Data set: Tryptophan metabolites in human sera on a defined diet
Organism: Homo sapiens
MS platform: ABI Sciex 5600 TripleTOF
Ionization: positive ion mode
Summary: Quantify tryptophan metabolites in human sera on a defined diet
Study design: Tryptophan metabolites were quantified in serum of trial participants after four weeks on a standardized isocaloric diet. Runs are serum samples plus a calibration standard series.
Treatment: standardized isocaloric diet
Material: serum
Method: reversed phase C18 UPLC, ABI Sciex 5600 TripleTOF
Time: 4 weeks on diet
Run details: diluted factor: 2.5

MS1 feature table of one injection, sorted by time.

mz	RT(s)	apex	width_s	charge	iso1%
323.184	957	9.2e1	21	-	-
421.382	957	9.0e1	18	-	-
220.203	957	6.8e1	76	-	-
90.514	957	6.7e1	117	-	-
175.165	957	5.2e1	25	-	-
195.121	959	3.1e2	23	-	-
431.435	959	1.9e2	30	-	-
193.141	959	1.3e2	37	-	-
331.248	959	9.4e1	39	-	-
302.279	961	2.4e2	9	-	-
337.205	961	8.0e1	21	-	-
295.185	961	7.9e1	41	-	-
419.799	961	7.2e1	23	-	-
270.272	961	7.2e1	14	-	-
237.135	961	6.2e1	21	-	-
153.105	961	5.9e1	28	-	-
359.355	964	5.3e2	14	-	-
471.397	964	1.4e2	28	-	-
341.344	966	6.5e2	14	1	23
391.377	966	3.8e2	85	2	67
487.398	966	2.7e2	48	-	-
461.383	966	1.4e2	34	-	-
261.157	966	1.3e2	34	-	-
100.965	966	1.2e2	69	-	-
357.844	966	1.0e2	41	-	-
249.211	966	8.1e1	34	-	-
123.091	966	6.9e1	23	-	-
270.309	966	6.5e1	14	-	-
429.422	968	6.7e2	60	-	-
124.097	968	5.2e2	99	-	-
217.127	968	4.3e2	30	-	-
441.349	968	4.3e2	51	-	-
449.415	968	4.2e2	28	-	-
423.818	968	4.0e2	11	-	-
108.089	968	3.9e2	83	-	-
305.190	968	3.7e2	69	-	-
425.835	968	3.7e2	11	-	-
419.365	968	3.5e2	41	1	40
403.323	968	3.2e2	9	-	-
489.411	968	2.8e2	18	1	31
487.359	968	2.5e2	37	-	-
450.420	968	2.4e2	21	-	-
361.210	968	2.3e2	18	-	-
356.335	968	2.3e2	25	-	-
293.316	968	2.3e2	11	-	-
341.131	968	2.2e2	9	-	-
473.400	968	2.2e2	21	-	-
167.086	968	2.2e2	48	-	-
350.298	968	2.2e2	11	-	-
377.357	968	2.1e2	21	-	-
173.095	968	2.1e2	32	-	-
150.142	968	2.1e2	87	-	-
136.124	968	2.0e2	62	-	-
229.168	968	1.9e2	18	-	-
242.309	968	1.9e2	23	-	-
267.298	968	1.9e2	18	-	-
407.322	968	1.9e2	23	-	-
393.377	968	1.9e2	44	-	-
435.359	968	1.8e2	9	-	-
315.209	968	1.8e2	9	-	-
422.813	968	1.8e2	7	-	-
411.819	968	1.8e2	25	-	-
313.178	968	1.6e2	25	-	-
327.113	968	1.6e2	14	-	-
126.971	968	1.5e2	14	-	-
373.315	968	1.5e2	21	-	-
297.277	968	1.4e2	23	-	-
445.417	968	1.4e2	46	-	-
221.176	968	1.4e2	46	-	-
172.150	968	1.3e2	28	-	-
295.258	968	1.3e2	11	-	-
241.277	968	1.3e2	80	-	-
255.258	968	1.2e2	7	-	-
425.360	968	1.2e2	30	-	-
129.080	968	1.2e2	18	-	-
211.132	968	1.1e2	18	-	-
275.193	968	1.1e2	30	-	-
433.346	968	1.1e2	14	-	-
115.974	968	1.0e2	34	-	-
215.148	968	9.7e1	18	-	-
199.115	968	9.3e1	87	-	-
327.256	968	9.3e1	18	-	-
368.379	968	9.2e1	28	-	-
417.837	968	8.3e1	23	-	-
256.290	968	8.2e1	18	-	-
342.819	968	8.2e1	23	-	-
96.968	968	8.0e1	21	-	-
401.387	968	7.4e1	16	-	-
267.149	968	7.2e1	21	-	-
242.237	971	4.6e2	9	-	-
240.220	971	4.1e2	9	-	-
223.191	971	1.8e2	9	-	-
130.061	971	1.3e2	18	-	-
99.977	971	7.4e1	83	-	-
234.116	971	7.3e1	23	-	-
311.181	971	6.7e1	14	-	-
379.326	973	5.2e2	7	-	-
354.295	973	3.1e2	7	-	-
477.368	973	1.5e2	14	-	-
473.411	973	1.5e2	25	-	-
